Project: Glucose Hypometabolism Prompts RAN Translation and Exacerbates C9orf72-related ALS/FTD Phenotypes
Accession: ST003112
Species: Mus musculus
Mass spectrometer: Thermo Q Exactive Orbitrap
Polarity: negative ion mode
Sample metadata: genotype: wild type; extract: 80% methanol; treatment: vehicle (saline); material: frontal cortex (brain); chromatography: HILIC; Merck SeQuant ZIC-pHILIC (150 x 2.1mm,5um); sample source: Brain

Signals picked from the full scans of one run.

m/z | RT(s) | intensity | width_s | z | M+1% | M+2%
204.064 | 399 | 2.2e4 | 13 | - | - | -
263.012 | 400 | 2.6e4 | 30 | - | - | -
223.020 | 401 | 9.6e4 | 35 | - | - | -
381.009 | 401 | 2.1e4 | 31 | - | - | -
252.088 | 402 | 2.6e4 | 9 | - | - | -
356.099 | 402 | 2.4e4 | 17 | - | - | -
258.055 | 404 | 8.2e4 | 11 | - | - | -
141.022 | 404 | 2.4e4 | 53 | - | - | -
283.028 | 404 | 2.3e4 | 35 | - | - | -
218.140 | 405 | 3.1e4 | 11 | - | - | -
232.925 | 405 | 3.1e4 | 15 | - | - | -
125.900 | 405 | 2.7e4 | 20 | - | - | -
222.077 | 405 | 2.1e4 | 11 | - | - | -
158.118 | 406 | 1.7e5 | 11 | 1 | 10 | -
368.169 | 406 | 9.6e4 | 10 | - | - | -
202.108 | 406 | 9.4e4 | 11 | - | - | -
262.130 | 406 | 6.3e4 | 11 | - | - | -
130.082 | 406 | 5.4e4 | 6 | - | - | -
344.133 | 406 | 5.1e4 | 11 | - | - | -
132.982 | 406 | 2.9e4 | 112 | - | - | -
103.004 | 406 | 2.3e4 | 23 | - | - | -
266.085 | 407 | 1.9e5 | 10 | - | - | -
203.090 | 407 | 1.1e5 | 11 | - | - | -
235.953 | 407 | 9.3e4 | 26 | - | - | -
119.039 | 407 | 4.1e4 | 69 | - | - | -
170.833 | 407 | 3.9e4 | 25 | - | - | -
226.075 | 407 | 3.7e4 | 10 | - | - | -
212.090 | 409 | 1.6e5 | 10 | - | - | -
334.184 | 409 | 1.3e5 | 9 | - | - | -
143.057 | 409 | 3.9e4 | 11 | - | - | -
305.023 | 409 | 3.4e4 | 34 | - | - | -
128.031 | 409 | 2.6e4 | 36 | - | - | -
283.164 | 409 | 2.1e4 | 5 | - | - | -
253.019 | 409 | 1.9e4 | 9 | - | - | -
304.053 | 410 | 4.7e4 | 29 | - | - | -
272.098 | 410 | 2.0e4 | 66 | - | - | -
322.114 | 410 | 1.9e4 | 8 | - | - | -
210.932 | 411 | 5.2e4 | 25 | - | - | -
130.091 | 411 | 4.9e4 | 18 | - | - | -
131.084 | 411 | 3.5e4 | 13 | - | - | -
130.125 | 411 | 3.0e4 | 11 | - | - | -
163.018 | 411 | 2.6e4 | 19 | - | - | -
154.947 | 412 | 2.7e4 | 25 | - | - | -
471.170 | 414 | 3.8e4 | 9 | - | - | -
174.955 | 414 | 2.9e4 | 31 | - | - | -
363.051 | 414 | 2.0e4 | 10 | - | - | -
189.034 | 415 | 2.9e5 | 10 | - | - | -
431.079 | 415 | 1.2e5 | 25 | - | - | -
325.107 | 415 | 4.1e4 | 20 | - | - | -
92.975 | 415 | 3.0e4 | 156 | - | - | -
172.830 | 415 | 2.2e4 | 30 | - | - | -
362.999 | 415 | 2.0e4 | 6 | - | - | -
235.034 | 415 | 2.0e4 | 37 | - | - | -
127.997 | 415 | 1.9e4 | 123 | - | - | -
194.906 | 416 | 2.2e5 | 54 | - | - | -
175.061 | 416 | 4.7e4 | 23 | - | - | -
381.061 | 416 | 4.4e4 | 9 | - | - | -
208.029 | 416 | 4.3e4 | 15 | - | - | -
215.104 | 416 | 4.1e4 | 10 | - | - | -
449.025 | 417 | 3.2e4 | 22 | - | - | -
721.142 | 417 | 2.6e4 | 17 | - | - | -
324.040 | 417 | 2.6e4 | 7 | - | - | -
176.093 | 419 | 1.8e5 | 11 | 1 | 10 | -
180.034 | 419 | 1.1e5 | 16 | - | - | -
294.993 | 419 | 9.7e4 | 21 | - | - | -
425.063 | 419 | 5.0e4 | 21 | - | - | -
384.152 | 419 | 3.7e4 | 10 | - | - | -
151.007 | 419 | 3.2e4 | 10 | - | - | -
141.022 | 419 | 2.8e4 | 74 | - | - | -
139.999 | 419 | 2.6e4 | 156 | - | - | -
293.997 | 419 | 2.4e4 | 25 | - | - | -
134.008 | 419 | 2.0e4 | 11 | - | - | -
432.083 | 419 | 1.8e4 | 9 | - | - | -
267.054 | 420 | 5.7e4 | 12 | - | - | -
478.161 | 420 | 4.0e4 | 18 | - | - | -
268.071 | 421 | 2.4e5 | 13 | - | - | -
847.199 | 421 | 1.0e5 | 12 | 1 | 43 | -
128.072 | 421 | 3.6e4 | 40 | - | - | -
218.020 | 421 | 3.6e4 | 10 | - | - | -
776.247 | 421 | 3.0e4 | 6 | - | - | -
542.143 | 421 | 2.0e4 | 10 | - | - | -
351.970 | 421 | 1.9e4 | 11 | - | - | -
803.235 | 422 | 1.5e5 | 10 | 1 | 40 | -
494.170 | 422 | 1.2e5 | 10 | 1 | 22 | -
379.056 | 422 | 9.5e4 | 11 | - | - | -
146.082 | 422 | 9.5e4 | 11 | - | - | -
218.112 | 422 | 5.3e4 | 11 | - | - | -
754.264 | 422 | 4.4e4 | 9 | - | - | -
493.173 | 422 | 3.0e4 | 10 | - | - | -
633.122 | 422 | 3.0e4 | 15 | - | - | -
140.072 | 422 | 2.5e4 | 45 | - | - | -
305.047 | 424 | 1.3e5 | 17 | - | - | -
825.217 | 424 | 1.3e5 | 10 | 1 | 40 | -
181.051 | 424 | 1.2e5 | 13 | - | - | -
445.200 | 424 | 1.2e5 | 9 | 1 | 19 | -
330.086 | 424 | 1.1e5 | 10 | - | - | -
543.140 | 424 | 6.6e4 | 13 | - | - | -
508.166 | 424 | 5.8e4 | 11 | - | - | -
136.040 | 424 | 5.3e4 | 105 | - | - | -
573.110 | 424 | 4.8e4 | 15 | - | - | -
137.061 | 424 | 3.4e4 | 15 | - | - | -
318.028 | 424 | 3.4e4 | 9 | - | - | -
444.203 | 424 | 2.5e4 | 10 | - | - | -
385.073 | 424 | 2.5e4 | 7 | - | - | -
391.021 | 424 | 2.4e4 | 72 | - | - | -
293.070 | 424 | 2.3e4 | 18 | - | - | -
125.047 | 424 | 2.0e4 | 151 | - | - | -
459.100 | 424 | 1.8e4 | 17 | - | - | -
392.069 | 425 | 2.2e5 | 15 | 1 | 13 | -
267.058 | 425 | 1.5e5 | 15 | - | - | -
321.081 | 425 | 1.0e5 | 11 | - | - | -
133.050 | 425 | 7.8e4 | 12 | - | - | -
350.080 | 425 | 7.3e4 | 22 | - | - | -
365.050 | 425 | 6.7e4 | 20 | - | - | -
104.035 | 425 | 5.3e4 | 265 | - | - | -
244.100 | 425 | 4.8e4 | 10 | - | - | -
170.046 | 425 | 4.1e4 | 152 | - | - | -
571.131 | 425 | 3.5e4 | 11 | - | - | -
242.966 | 425 | 2.3e4 | 111 | - | - | -
409.085 | 425 | 2.0e4 | 15 | - | - | -
549.174 | 425 | 1.8e4 | 5 | - | - | -
409.146 | 426 | 1.3e5 | 13 | - | - | -
400.054 | 426 | 1.2e5 | 13 | 1 | 22 | -
639.140 | 426 | 8.5e4 | 18 | 1 | 29 | -
667.219 | 426 | 7.7e4 | 9 | 1 | 35 | -
300.106 | 426 | 6.0e4 | 13 | - | - | -
219.101 | 426 | 4.0e4 | 12 | - | - | -
171.077 | 426 | 2.6e4 | 48 | - | - | -
863.172 | 426 | 2.4e4 | 9 | - | - | -
655.113 | 426 | 2.1e4 | 16 | - | - | -
227.093 | 426 | 2.0e4 | 26 | - | - | -
180.030 | 426 | 1.8e4 | 6 | - | - | -
350.168 | 427 | 1.4e5 | 10 | 1 | 15 | -
125.900 | 427 | 4.8e4 | 15 | - | - | -
112.972 | 427 | 4.6e4 | 11 | - | - | -
579.118 | 427 | 4.0e4 | 13 | - | - | -
325.032 | 427 | 3.5e4 | 17 | - | - | -
399.058 | 427 | 3.1e4 | 13 | - | - | -
689.201 | 427 | 2.9e4 | 7 | - | - | -
266.954 | 427 | 2.4e4 | 12 | - | - | -
284.992 | 427 | 2.2e4 | 7 | - | - | -
303.003 | 428 | 6.0e4 | 16 | - | - | -
167.002 | 428 | 4.7e4 | 14 | - | - | -
164.035 | 428 | 4.5e4 | 159 | - | - | -
425.112 | 428 | 3.9e4 | 12 | - | - | -
513.083 | 428 | 3.1e4 | 11 | - | - | -
481.141 | 428 | 2.6e4 | 11 | - | - | -
432.083 | 428 | 2.2e4 | 7 | - | - | -
179.014 | 428 | 2.1e4 | 103 | - | - | -
116.929 | 430 | 1.1e5 | 45 | - | - | -
139.007 | 430 | 4.8e4 | 20 | - | - | -
194.053 | 430 | 3.7e4 | 11 | - | - | -
130.092 | 430 | 3.1e4 | 12 | - | - | -
289.056 | 430 | 3.1e4 | 18 | - | - | -
128.030 | 430 | 2.9e4 | 7 | - | - | -
130.083 | 430 | 2.3e4 | 7 | - | - | -
467.086 | 430 | 2.3e4 | 20 | - | - | -
447.054 | 430 | 2.2e4 | 25 | - | - | -
507.065 | 430 | 2.0e4 | 14 | - | - | -
212.090 | 430 | 2.0e4 | 7 | - | - | -
421.120 | 430 | 1.8e4 | 6 | - | - | -
71.025 | 431 | 1.9e5 | 10 | - | - | -
144.030 | 431 | 6.9e4 | 152 | - | - | -
221.030 | 431 | 6.0e4 | 10 | - | - | -
441.090 | 431 | 4.4e4 | 12 | - | - | -
169.031 | 431 | 4.4e4 | 9 | - | - | -
124.007 | 431 | 2.7e4 | 116 | - | - | -
371.058 | 431 | 2.5e4 | 14 | - | - | -
262.152 | 431 | 2.1e4 | 8 | - | - | -
141.012 | 431 | 2.0e4 | 11 | - | - | -
112.023 | 431 | 1.9e4 | 43 | - | - | -
170.997 | 432 | 1.6e5 | 75 | - | - | -
167.034 | 432 | 1.3e5 | 10 | - | - | -
161.009 | 432 | 8.3e4 | 43 | - | - | -
201.088 | 432 | 4.4e4 | 10 | - | - | -
192.076 | 432 | 4.3e4 | 11 | - | - | -
188.056 | 432 | 4.2e4 | 14 | - | - | -
132.061 | 432 | 2.7e4 | 11 | - | - | -
503.123 | 432 | 2.4e4 | 7 | - | - | -
728.152 | 432 | 2.4e4 | 11 | - | - | -
253.019 | 432 | 2.2e4 | 11 | - | - | -
158.127 | 432 | 2.1e4 | 47 | - | - | -
203.104 | 433 | 2.5e4 | 9 | - | - | -
151.026 | 433 | 2.2e4 | 85 | - | - | -
352.088 | 435 | 1.2e5 | 10 | 1 | 13 | -
292.126 | 435 | 1.2e5 | 9 | - | - | -
195.906 | 435 | 3.7e4 | 50 | - | - | -
429.150 | 435 | 3.5e4 | 15 | - | - | -
128.030 | 435 | 3.4e4 | 8 | - | - | -
413.057 | 435 | 3.1e4 | 13 | - | - | -
321.046 | 435 | 3.0e4 | 15 | - | - | -
110.958 | 435 | 2.4e4 | 10 | - | - | -
349.059 | 435 | 2.4e4 | 13 | - | - | -
305.074 | 435 | 2.2e4 | 11 | - | - | -
320.062 | 435 | 2.2e4 | 41 | - | - | -
226.012 | 436 | 2.4e5 | 46 | - | - | -
228.009 | 436 | 8.4e4 | 45 | - | - | -
181.009 | 436 | 4.7e4 | 36 | - | - | -
100.012 | 436 | 2.9e4 | 42 | - | - | -
351.104 | 436 | 2.0e4 | 8 | - | - | -
